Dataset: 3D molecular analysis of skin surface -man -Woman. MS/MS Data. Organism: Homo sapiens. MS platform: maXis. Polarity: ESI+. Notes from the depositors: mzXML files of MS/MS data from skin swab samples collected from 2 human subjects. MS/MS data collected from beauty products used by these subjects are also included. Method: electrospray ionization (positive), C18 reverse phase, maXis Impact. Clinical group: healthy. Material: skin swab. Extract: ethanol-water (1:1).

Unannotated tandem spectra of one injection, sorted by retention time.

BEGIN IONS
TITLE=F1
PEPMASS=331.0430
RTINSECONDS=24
285.275 100
132.103 64
262.138 52
201.104 50
168.057 46
182.016 45
237.061 41
157.100 40
185.135 40
131.001 39
END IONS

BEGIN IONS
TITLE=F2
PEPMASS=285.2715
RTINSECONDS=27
285.273 100
190.953 43
156.019 42
193.195 38
110.037 37
239.078 37
258.270 37
131.022 35
283.161 34
166.094 33
END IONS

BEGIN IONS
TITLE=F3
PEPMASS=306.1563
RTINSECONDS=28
175.071 100
147.076 58
219.128 45
175.163 34
288.155 34
111.998 33
157.134 33
241.119 31
200.829 31
174.151 29
END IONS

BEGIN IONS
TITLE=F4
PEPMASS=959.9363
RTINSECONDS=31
315.076 100
566.499 90
642.970 81
588.458 75
300.687 73
306.164 69
698.974 69
293.099 68
866.549 68
368.021 66
END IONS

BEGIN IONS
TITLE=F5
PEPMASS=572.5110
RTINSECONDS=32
526.508 100
133.062 47
110.073 45
354.002 43
407.188 43
561.263 42
172.006 38
353.032 38
526.013 38
269.082 37
END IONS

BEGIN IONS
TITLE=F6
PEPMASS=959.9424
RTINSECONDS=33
229.927 100
481.262 98
294.091 93
346.005 85
270.010 78
768.497 78
315.078 76
817.800 70
787.117 69
599.974 67
END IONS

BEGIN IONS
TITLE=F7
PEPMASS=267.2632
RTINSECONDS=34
177.008 100
130.999 65
112.032 45
224.050 45
197.993 44
129.109 37
132.977 36
143.022 36
255.120 36
146.061 35
END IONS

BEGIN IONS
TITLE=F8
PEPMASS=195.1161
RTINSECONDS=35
112.027 100
177.014 94
127.088 81
179.088 78
151.062 76
129.032 73
133.082 73
164.988 69
136.021 67
112.994 64
END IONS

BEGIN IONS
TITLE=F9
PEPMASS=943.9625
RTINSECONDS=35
315.096 100
293.095 98
342.976 79
674.066 77
368.139 66
424.958 63
414.241 61
294.098 58
755.800 55
866.940 53
END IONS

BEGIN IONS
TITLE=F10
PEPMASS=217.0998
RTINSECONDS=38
217.103 100
174.990 31
187.158 24
128.984 20
141.106 19
116.029 19
201.150 18
132.072 17
181.056 17
185.078 17
END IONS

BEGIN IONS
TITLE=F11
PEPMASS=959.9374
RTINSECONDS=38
304.081 100
730.989 93
501.143 73
770.064 73
833.984 73
449.156 70
205.095 64
805.954 61
821.314 61
630.935 59
END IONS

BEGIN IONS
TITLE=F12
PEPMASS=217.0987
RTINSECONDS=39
134.983 100
158.083 90
174.989 82
172.055 79
137.100 77
116.050 74
193.027 74
134.119 71
98.097 69
112.992 63
END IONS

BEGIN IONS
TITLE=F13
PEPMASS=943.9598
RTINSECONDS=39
315.086 100
741.020 93
177.085 79
389.983 79
941.009 73
401.254 71
337.024 70
474.770 68
482.860 64
682.530 59
END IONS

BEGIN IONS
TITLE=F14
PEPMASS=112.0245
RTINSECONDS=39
112.027 100
103.002 51
88.021 47
110.073 35
END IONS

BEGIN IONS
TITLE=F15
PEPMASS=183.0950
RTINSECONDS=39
181.074 100
90.868 31
181.094 28
181.128 27
134.041 27
115.045 25
138.040 25
109.092 24
153.060 23
142.146 21
END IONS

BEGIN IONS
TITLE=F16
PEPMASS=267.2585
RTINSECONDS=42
177.010 100
223.042 71
210.093 49
131.003 47
209.116 44
227.225 43
225.154 42
265.139 42
228.971 41
253.105 41
END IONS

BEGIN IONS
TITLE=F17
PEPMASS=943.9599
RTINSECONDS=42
160.086 100
496.254 95
254.132 86
176.125 79
674.325 75
906.900 75
156.078 68
837.021 64
854.900 64
322.833 63
END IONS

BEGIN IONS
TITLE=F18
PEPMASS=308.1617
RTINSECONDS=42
219.133 100
223.047 47
175.073 40
147.075 39
120.078 35
155.041 35
183.118 35
221.037 35
247.984 35
199.067 34
END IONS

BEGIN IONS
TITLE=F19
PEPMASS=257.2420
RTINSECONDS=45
257.245 100
239.145 51
157.127 43
176.141 43
97.111 41
197.079 39
142.063 37
140.924 36
153.163 36
198.097 36
END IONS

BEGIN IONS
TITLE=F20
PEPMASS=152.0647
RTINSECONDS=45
135.104 100
110.062 88
137.023 77
132.101 65
110.008 60
150.061 60
132.042 37
END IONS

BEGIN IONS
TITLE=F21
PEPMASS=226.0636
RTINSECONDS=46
180.187 100
169.059 98
208.079 97
119.086 94
179.992 86
112.025 82
153.043 71
124.973 68
152.996 68
104.045 63
END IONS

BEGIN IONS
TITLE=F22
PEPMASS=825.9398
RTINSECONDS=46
390.972 100
744.627 100
442.768 98
349.024 96
315.082 92
779.942 83
689.917 81
822.027 81
694.955 79
555.038 77
END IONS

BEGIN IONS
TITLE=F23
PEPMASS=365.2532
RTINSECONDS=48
232.155 100
131.070 80
218.182 75
271.952 70
151.101 63
159.073 55
160.132 54
347.127 49
179.072 47
203.054 47
END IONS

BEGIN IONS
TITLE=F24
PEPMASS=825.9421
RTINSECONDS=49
693.939 100
236.962 96
443.137 77
240.949 74
230.923 64
321.930 64
336.907 61
575.490 59
165.927 57
245.901 55
END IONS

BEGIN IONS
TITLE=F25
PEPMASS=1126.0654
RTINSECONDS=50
205.098 100
188.069 61
922.006 56
82.054 29
130.067 28
367.124 27
183.932 27
115.057 25
146.060 23
923.025 23
END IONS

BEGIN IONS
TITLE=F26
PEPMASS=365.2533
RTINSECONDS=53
184.978 100
276.341 93
254.955 91
108.086 89
305.023 89
102.091 84
110.949 80
275.039 80
307.160 80
245.059 79
END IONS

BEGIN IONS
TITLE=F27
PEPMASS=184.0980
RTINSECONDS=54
184.100 100
141.954 97
128.955 68
97.969 66
150.166 66
137.100 64
141.975 63
85.015 62
137.128 62
125.113 61
END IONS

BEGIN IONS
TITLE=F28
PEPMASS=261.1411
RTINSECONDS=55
261.141 100
244.122 83
132.102 61
168.982 54
163.914 53
196.984 50
99.981 46
164.924 46
226.955 46
99.869 38
END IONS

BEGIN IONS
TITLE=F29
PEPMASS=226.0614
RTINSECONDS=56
130.040 100
111.115 83
211.110 75
183.114 69
137.100 68
181.067 67
116.076 65
85.903 64
163.145 64
114.942 61
END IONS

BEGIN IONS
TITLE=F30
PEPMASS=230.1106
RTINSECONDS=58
174.064 100
118.092 99
181.088 86
116.070 83
136.075 77
122.965 74
144.031 73
226.814 70
171.138 68
213.103 67
END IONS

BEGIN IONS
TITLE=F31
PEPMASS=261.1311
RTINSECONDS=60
132.106 100
223.098 59
201.071 57
215.092 56
170.122 55
258.254 55
198.113 49
245.116 44
259.064 43
223.048 42
END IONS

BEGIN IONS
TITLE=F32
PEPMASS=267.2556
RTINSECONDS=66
177.012 100
131.001 76
211.075 60
265.078 53
230.023 52
188.068 51
207.067 49
224.835 46
109.102 45
195.017 43
END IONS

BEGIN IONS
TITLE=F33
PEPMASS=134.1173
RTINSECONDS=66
112.029 100
134.119 98
97.971 39
116.106 33
116.997 29
111.966 27
113.967 25
END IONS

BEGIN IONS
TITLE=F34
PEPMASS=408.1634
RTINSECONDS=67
212.007 100
397.667 93
205.099 90
350.189 85
224.990 83
142.124 81
206.103 81
242.041 80
188.068 76
218.171 76
END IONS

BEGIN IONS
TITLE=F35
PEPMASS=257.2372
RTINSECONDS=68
239.147 100
171.141 43
98.976 39
117.090 30
201.187 30
240.162 30
142.937 28
166.980 27
144.136 27
195.114 27
END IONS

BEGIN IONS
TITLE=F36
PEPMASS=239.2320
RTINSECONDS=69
177.996 100
181.166 65
199.970 60
166.085 55
218.168 54
118.029 49
201.184 49
209.004 49
131.001 43
146.974 38
END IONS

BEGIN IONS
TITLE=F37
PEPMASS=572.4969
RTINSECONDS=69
526.507 100
131.008 50
528.504 43
527.510 40
283.121 39
157.179 38
543.518 36
332.959 35
251.715 31
371.055 29
END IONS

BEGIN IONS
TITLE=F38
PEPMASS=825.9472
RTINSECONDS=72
822.019 100
671.930 67
681.876 61
614.977 60
786.950 57
515.040 53
692.335 49
738.850 46
751.415 44
765.813 40
END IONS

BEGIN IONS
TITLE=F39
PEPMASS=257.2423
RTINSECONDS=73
131.038 100
239.153 93
187.125 82
225.118 70
112.030 68
120.869 65
125.140 63
172.871 54
240.215 54
159.093 52
END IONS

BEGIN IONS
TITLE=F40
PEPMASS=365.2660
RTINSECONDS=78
365.264 100
174.132 13
232.163 11
219.858 11
142.117 10
324.287 10
183.105 9
160.137 9
195.003 9
196.939 9
END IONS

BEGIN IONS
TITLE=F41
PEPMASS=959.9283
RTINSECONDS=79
778.393 100
518.845 98
579.824 89
957.981 86
693.964 79
115.041 77
920.006 73
650.794 71
747.324 71
882.042 71
END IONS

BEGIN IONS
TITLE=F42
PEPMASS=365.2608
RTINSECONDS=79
365.264 100
91.029 29
232.156 26
112.994 25
177.921 24
168.059 23
160.137 22
324.015 22
341.239 22
215.142 21
END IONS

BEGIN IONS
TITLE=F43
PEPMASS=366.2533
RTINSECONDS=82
306.035 100
142.122 88
232.156 88
174.992 84
299.890 84
218.989 82
226.134 77
322.269 75
119.162 74
203.108 72
END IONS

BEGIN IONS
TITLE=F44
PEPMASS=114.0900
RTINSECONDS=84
114.093 100
96.086 8
END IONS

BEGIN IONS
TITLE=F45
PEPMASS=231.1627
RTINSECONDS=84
183.113 100
229.118 80
130.121 67
191.975 64
229.153 59
147.950 58
120.022 56
145.931 56
155.118 56
128.950 49
END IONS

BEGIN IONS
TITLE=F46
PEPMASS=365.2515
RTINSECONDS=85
232.154 100
139.111 78
142.121 68
160.135 68
161.136 66
236.779 64
251.085 58
189.041 55
303.073 52
131.070 49
END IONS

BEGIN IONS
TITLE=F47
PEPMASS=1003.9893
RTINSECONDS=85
943.994 100
944.987 22
530.858 19
203.046 19
641.966 17
349.069 16
796.986 16
488.950 15
608.682 15
948.932 15
END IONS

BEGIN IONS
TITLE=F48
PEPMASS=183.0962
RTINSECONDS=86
181.072 100
141.957 93
124.052 54
139.967 43
181.173 42
123.043 40
109.073 39
153.053 36
111.103 35
163.023 34
END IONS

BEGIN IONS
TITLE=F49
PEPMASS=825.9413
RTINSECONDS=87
355.925 100
427.942 86
730.688 86
544.442 82
695.002 82
693.938 81
413.857 79
822.047 77
347.940 67
318.923 65
END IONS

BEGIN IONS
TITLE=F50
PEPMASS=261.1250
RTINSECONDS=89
244.113 100
132.101 70
241.153 46
195.960 41
80.972 39
199.095 33
125.019 31
166.977 31
223.051 31
147.124 27
END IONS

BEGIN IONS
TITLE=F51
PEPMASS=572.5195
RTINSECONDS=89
526.508 100
528.508 28
501.183 26
131.008 24
507.166 24
266.867 24
526.639 24
527.996 23
176.070 23
527.004 23
END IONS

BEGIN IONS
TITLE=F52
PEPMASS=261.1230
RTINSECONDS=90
132.102 100
195.120 64
144.103 58
130.126 57
244.123 51
226.140 47
159.093 44
112.040 41
259.122 41
152.109 40
END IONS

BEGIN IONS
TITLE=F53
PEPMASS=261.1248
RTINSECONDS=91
114.059 100
132.104 82
259.122 81
150.977 75
216.229 74
167.078 68
223.086 68
134.060 60
200.153 60
150.047 59
END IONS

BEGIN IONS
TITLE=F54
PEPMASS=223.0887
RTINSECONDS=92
175.113 100
131.006 92
204.097 92
203.052 78
177.051 72
137.055 65
177.009 63
181.088 62
129.091 60
221.037 60
END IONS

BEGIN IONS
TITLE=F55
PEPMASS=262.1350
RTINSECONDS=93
262.136 100
142.053 51
120.020 40
168.085 30
201.111 29
205.929 29
133.110 29
188.069 27
206.146 27
201.922 26
END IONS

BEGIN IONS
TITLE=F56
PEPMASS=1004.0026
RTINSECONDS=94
943.987 100
944.998 52
885.455 22
183.110 22
913.975 20
498.381 19
383.018 18
711.175 18
872.928 18
295.150 17
END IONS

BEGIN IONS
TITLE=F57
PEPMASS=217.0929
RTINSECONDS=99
144.081 100
145.086 37
78.884 30
188.074 27
215.093 27
101.892 25
130.067 22
146.071 21
125.053 21
180.994 20
END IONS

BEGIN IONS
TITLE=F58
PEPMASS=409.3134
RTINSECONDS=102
289.919 100
349.173 95
218.177 87
145.900 84
277.172 75
361.969 75
179.021 73
142.120 64
283.034 55
293.041 51
END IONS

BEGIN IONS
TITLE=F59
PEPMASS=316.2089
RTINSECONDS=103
231.054 100
222.026 96
113.062 86
241.224 81
201.105 74
228.018 72
298.912 70
209.085 68
133.004 67
224.957 65
END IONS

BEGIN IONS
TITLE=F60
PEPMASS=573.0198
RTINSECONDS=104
526.507 100
390.158 55
251.936 54
544.015 51
526.994 50
409.186 48
528.494 48
162.929 46
164.929 46
300.842 46
END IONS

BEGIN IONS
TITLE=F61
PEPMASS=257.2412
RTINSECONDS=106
239.147 100
209.108 21
213.002 20
124.115 19
240.148 16
255.081 16
159.088 15
191.170 15
153.050 15
109.102 14
END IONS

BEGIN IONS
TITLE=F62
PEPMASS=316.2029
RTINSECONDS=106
184.173 100
225.103 95
282.097 83
112.030 78
217.114 78
223.089 74
219.065 72
214.976 70
197.073 69
219.098 67
END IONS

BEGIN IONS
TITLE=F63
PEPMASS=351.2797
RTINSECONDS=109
131.880 100
85.937 98
230.117 86
295.212 84
279.337 82
252.948 79
221.108 74
109.027 72
287.312 70
311.142 70
END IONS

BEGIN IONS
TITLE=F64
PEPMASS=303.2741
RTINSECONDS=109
301.056 100
133.101 84
175.073 84
239.069 84
266.006 84
138.061 75
104.051 73
185.162 73
212.045 71
212.088 70
END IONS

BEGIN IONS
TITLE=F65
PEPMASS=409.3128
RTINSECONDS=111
218.175 100
198.086 44
251.999 40
363.238 40
318.117 38
341.279 38
160.130 37
196.214 34
245.112 34
321.762 34
END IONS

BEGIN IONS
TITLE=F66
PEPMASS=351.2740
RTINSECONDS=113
348.838 100
233.070 90
259.051 90
152.192 87
182.067 87
160.152 85
340.148 83
251.112 82
240.242 77
102.093 72
END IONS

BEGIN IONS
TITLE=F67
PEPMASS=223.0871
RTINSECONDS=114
161.062 100
179.053 98
221.031 98
158.176 96
164.960 94
108.975 90
182.957 88
205.198 88
163.972 84
221.065 84
END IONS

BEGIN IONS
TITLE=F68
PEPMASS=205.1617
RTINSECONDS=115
167.140 100
129.115 79
138.121 77
143.123 75
157.032 55
142.128 48
120.113 46
142.941 42
158.136 41
199.205 40
END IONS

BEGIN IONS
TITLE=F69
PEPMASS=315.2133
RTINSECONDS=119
205.255 100
199.149 95
313.160 93
197.135 90
188.060 87
158.041 85
146.099 80
182.053 80
187.150 80
282.074 80
END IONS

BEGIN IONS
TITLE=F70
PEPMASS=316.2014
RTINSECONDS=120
257.130 100
151.075 89
176.088 86
255.146 84
313.136 83
255.123 81
216.119 78
143.933 76
217.052 75
134.106 73
END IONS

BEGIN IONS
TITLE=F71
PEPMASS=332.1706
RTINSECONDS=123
137.058 100
325.176 64
167.075 59
167.109 56
292.125 51
276.173 50
132.106 49
279.027 47
313.282 47
108.944 46
END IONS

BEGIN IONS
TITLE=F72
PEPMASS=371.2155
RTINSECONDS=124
195.960 100
311.079 100
200.122 85
327.193 85
156.108 84
369.168 84
224.095 81
225.052 77
97.042 76
282.074 76
END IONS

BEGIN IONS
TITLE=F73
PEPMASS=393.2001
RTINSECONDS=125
323.099 100
247.123 88
166.104 86
377.314 82
227.093 80
391.177 80
281.129 77
303.090 77
303.128 77
370.193 75
END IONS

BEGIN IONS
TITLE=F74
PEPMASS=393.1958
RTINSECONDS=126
391.315 100
328.952 87
349.422 76
245.181 74
107.048 73
305.137 71
130.885 69
142.996 69
213.109 68
149.022 63
END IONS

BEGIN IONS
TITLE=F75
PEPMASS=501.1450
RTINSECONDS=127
474.926 100
407.863 89
446.423 89
279.054 82
288.112 77
412.130 76
186.935 74
292.077 74
212.013 71
256.161 70
END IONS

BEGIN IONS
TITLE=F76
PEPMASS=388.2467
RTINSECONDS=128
371.225 100
385.979 42
261.115 40
322.676 36
149.027 35
343.120 32
272.146 30
160.144 29
373.089 29
197.221 28
END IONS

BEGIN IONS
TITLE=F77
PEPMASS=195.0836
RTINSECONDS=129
195.087 100
177.006 31
133.089 21
104.039 20
178.936 20
162.909 18
137.060 18
138.066 18
174.024 18
146.976 17
END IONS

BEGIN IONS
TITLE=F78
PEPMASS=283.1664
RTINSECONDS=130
133.089 100
177.111 77
230.053 64
163.038 61
250.041 61
252.081 59
178.066 57
246.160 57
219.039 56
135.117 54
END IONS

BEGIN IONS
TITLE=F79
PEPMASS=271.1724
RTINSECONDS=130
182.096 100
211.060 43
167.072 37
128.059 23
177.011 22
183.103 22
137.055 21
96.126 20
112.027 20
130.999 20
END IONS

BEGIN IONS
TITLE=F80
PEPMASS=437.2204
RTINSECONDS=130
203.023 100
331.052 100
428.847 95
229.200 80
355.171 80
129.070 79
343.125 71
147.972 70
248.144 70
302.109 70
END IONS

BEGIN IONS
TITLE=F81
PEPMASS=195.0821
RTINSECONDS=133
177.003 100
167.075 98
152.966 93
138.066 91
193.129 87
110.069 81
141.139 81
151.040 80
193.079 76
192.980 69
END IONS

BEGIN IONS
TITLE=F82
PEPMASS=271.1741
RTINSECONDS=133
182.099 100
167.071 24
226.098 18
255.184 16
202.066 16
183.103 15
255.110 15
81.996 15
133.094 15
177.003 14
END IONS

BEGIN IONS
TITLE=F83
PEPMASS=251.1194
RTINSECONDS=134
96.009 100
219.077 100
186.065 93
196.049 91
161.060 89
217.137 80
191.099 76
232.144 76
133.098 75
213.217 75
END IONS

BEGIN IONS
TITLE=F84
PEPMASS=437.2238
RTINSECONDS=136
297.037 100
393.096 90
195.100 86
110.071 81
185.090 81
324.696 80
268.156 78
239.124 76
277.073 76
98.060 75
END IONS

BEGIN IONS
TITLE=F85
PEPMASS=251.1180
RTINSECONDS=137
203.057 100
196.116 84
175.113 78
175.142 70
177.014 68
193.082 68
130.067 67
249.118 67
249.076 63
189.050 60
END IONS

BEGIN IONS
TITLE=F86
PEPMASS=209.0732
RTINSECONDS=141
201.083 100
109.071 94
168.054 83
161.131 82
153.043 80
165.011 79
163.079 76
179.064 73
194.062 73
106.929 68
END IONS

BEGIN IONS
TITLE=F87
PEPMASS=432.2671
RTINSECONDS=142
415.252 100
284.124 54
231.168 33
302.137 24
177.115 21
416.254 21
265.724 17
258.200 16
113.079 14
257.127 14
END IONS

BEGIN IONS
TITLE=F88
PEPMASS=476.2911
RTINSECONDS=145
459.279 100
460.286 27
133.084 18
260.167 16
126.058 14
221.138 13
134.094 13
443.158 13
415.260 13
371.227 12
END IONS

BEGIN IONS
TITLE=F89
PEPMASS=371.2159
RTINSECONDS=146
327.202 100
133.085 98
325.101 60
117.062 55
222.976 54
327.085 53
369.317 53
241.110 52
315.157 52
352.061 52
END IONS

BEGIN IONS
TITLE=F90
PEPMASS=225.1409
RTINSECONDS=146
207.137 100
189.011 54
181.050 50
143.123 44
223.100 44
223.158 44
140.047 42
223.131 42
141.960 41
118.033 38
END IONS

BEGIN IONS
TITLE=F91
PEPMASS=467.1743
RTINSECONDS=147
283.150 100
352.132 72
392.714 67
116.048 61
129.104 61
212.097 58
249.120 58
249.047 56
210.076 55
372.148 55
END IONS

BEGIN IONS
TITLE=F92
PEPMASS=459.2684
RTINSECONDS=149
133.085 100
265.141 54
445.264 45
260.154 38
173.979 36
221.140 33
201.085 29
369.137 29
158.021 28
291.153 28
END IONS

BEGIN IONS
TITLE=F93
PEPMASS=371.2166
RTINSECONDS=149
133.086 100
177.113 86
120.091 37
238.155 29
107.050 28
300.104 28
369.184 28
170.114 28
121.073 26
221.141 26
END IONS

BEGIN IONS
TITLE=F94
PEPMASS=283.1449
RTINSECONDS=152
281.136 100
265.139 99
195.175 52
251.081 46
134.090 43
253.175 42
275.082 42
112.027 40
240.122 40
115.040 39
END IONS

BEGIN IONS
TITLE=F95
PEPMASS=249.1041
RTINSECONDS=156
159.081 100
233.118 92
144.057 79
225.085 76
202.975 74
211.104 69
116.067 67
179.960 67
230.081 67
174.069 65
END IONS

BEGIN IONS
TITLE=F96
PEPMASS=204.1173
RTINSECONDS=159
158.118 100
159.119 22
123.091 16
143.101 15
123.120 14
162.069 13
184.170 13
112.030 13
168.106 12
187.126 12
END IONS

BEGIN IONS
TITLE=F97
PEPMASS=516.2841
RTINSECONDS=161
499.275 100
503.307 75
500.278 29
459.278 18
498.549 17
496.951 15
133.089 15
111.043 15
243.112 13
99.044 12
END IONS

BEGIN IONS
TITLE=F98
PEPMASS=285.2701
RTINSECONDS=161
283.153 100
285.272 51
133.104 42
143.075 42
119.095 39
122.062 39
115.840 38
193.996 37
247.173 37
181.128 34
END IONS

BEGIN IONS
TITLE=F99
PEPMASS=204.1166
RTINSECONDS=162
158.117 100
132.104 30
167.096 26
143.070 26
189.077 25
101.024 24
168.119 24
185.122 24
191.074 24
202.171 21
END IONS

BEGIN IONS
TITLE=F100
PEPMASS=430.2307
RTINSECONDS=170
216.124 100
159.066 71
247.127 61
115.042 60
375.149 40
135.833 37
383.131 36
415.260 36
151.043 35
300.154 35
END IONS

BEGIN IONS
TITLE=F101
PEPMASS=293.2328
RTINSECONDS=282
160.133 100
249.132 15
159.815 12
274.220 12
102.093 12
202.097 12
157.958 11
171.099 10
273.221 10
125.097 10
END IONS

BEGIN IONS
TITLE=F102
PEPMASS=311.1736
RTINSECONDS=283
309.127 100
250.151 84
275.188 80
221.034 77
195.022 75
135.078 73
231.096 72
124.993 66
259.134 64
280.895 58
END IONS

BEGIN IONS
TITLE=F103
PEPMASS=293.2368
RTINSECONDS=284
160.133 100
161.138 32
102.091 16
141.101 13
154.949 12
113.091 12
98.935 10
155.038 10
248.097 10
156.998 10
END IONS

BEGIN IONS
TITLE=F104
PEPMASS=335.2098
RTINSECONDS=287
335.214 100
333.203 26
146.102 20
316.284 20
247.113 19
313.132 19
193.848 18
330.169 18
271.008 18
311.690 16
END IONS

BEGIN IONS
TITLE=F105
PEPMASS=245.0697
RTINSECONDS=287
245.074 100
189.115 85
117.959 76
166.826 76
123.011 74
118.078 73
205.013 56
97.936 53
198.989 40
146.863 37
END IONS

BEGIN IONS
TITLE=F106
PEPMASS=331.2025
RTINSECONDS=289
313.198 100
171.104 59
193.159 45
298.145 40
226.221 39
322.133 39
241.156 39
293.205 38
167.069 34
239.022 34
END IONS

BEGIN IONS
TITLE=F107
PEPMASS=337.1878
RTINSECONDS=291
317.285 100
335.213 90
335.297 63
298.272 49
263.238 45
192.057 42
231.874 41
225.207 38
299.284 38
131.001 37
END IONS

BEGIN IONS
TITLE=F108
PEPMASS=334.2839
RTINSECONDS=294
332.277 100
316.278 48
317.282 40
80.113 33
111.046 32
323.120 31
291.162 31
218.947 30
262.170 29
244.051 28
END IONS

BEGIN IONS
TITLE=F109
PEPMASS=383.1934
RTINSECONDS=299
381.220 100
201.105 46
247.023 42
335.677 41
337.284 41
327.182 39
368.239 38
83.952 37
283.154 37
333.126 37
END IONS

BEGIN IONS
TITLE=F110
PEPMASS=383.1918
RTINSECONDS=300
381.221 100
372.260 66
291.204 56
306.272 56
291.163 54
330.151 54
381.263 54
335.175 53
93.072 51
98.078 51
END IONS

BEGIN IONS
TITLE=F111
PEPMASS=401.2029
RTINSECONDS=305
171.140 100
399.212 94
303.152 69
340.842 69
360.141 68
162.021 63
91.056 62
354.234 61
140.099 59
356.124 59
END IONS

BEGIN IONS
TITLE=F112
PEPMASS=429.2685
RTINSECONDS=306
427.219 100
411.093 83
311.989 79
256.094 77
229.984 76
348.126 74
188.129 71
382.170 67
203.103 66
227.198 66
END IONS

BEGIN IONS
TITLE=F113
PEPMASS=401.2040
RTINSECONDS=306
171.141 100
399.174 80
399.202 66
184.066 60
241.132 60
360.222 57
305.092 55
227.129 54
98.909 53
191.055 52
END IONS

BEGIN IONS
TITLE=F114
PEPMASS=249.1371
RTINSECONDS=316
205.142 100
237.171 89
98.976 83
247.173 83
233.155 81
165.093 75
179.056 69
235.116 69
135.082 67
214.148 66
END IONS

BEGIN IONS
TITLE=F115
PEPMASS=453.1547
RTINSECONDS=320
451.222 100
450.245 64
260.212 62
436.980 62
228.141 59
451.269 58
298.159 57
133.064 56
356.984 53
361.276 53
END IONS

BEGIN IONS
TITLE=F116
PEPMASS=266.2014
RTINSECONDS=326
109.063 100
82.972 90
144.091 73
222.038 73
210.113 72
231.175 70
91.056 68
219.121 65
156.200 63
101.058 58
END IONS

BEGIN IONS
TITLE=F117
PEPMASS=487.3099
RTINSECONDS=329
335.174 100
193.118 94
485.281 83
281.199 82
226.179 79
311.254 79
397.159 79
485.313 79
257.091 77
179.072 76
END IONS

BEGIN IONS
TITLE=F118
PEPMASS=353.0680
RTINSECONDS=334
311.123 100
351.243 41
351.279 38
312.126 33
261.230 25
305.155 22
203.165 19
160.135 19
318.280 18
351.128 18
END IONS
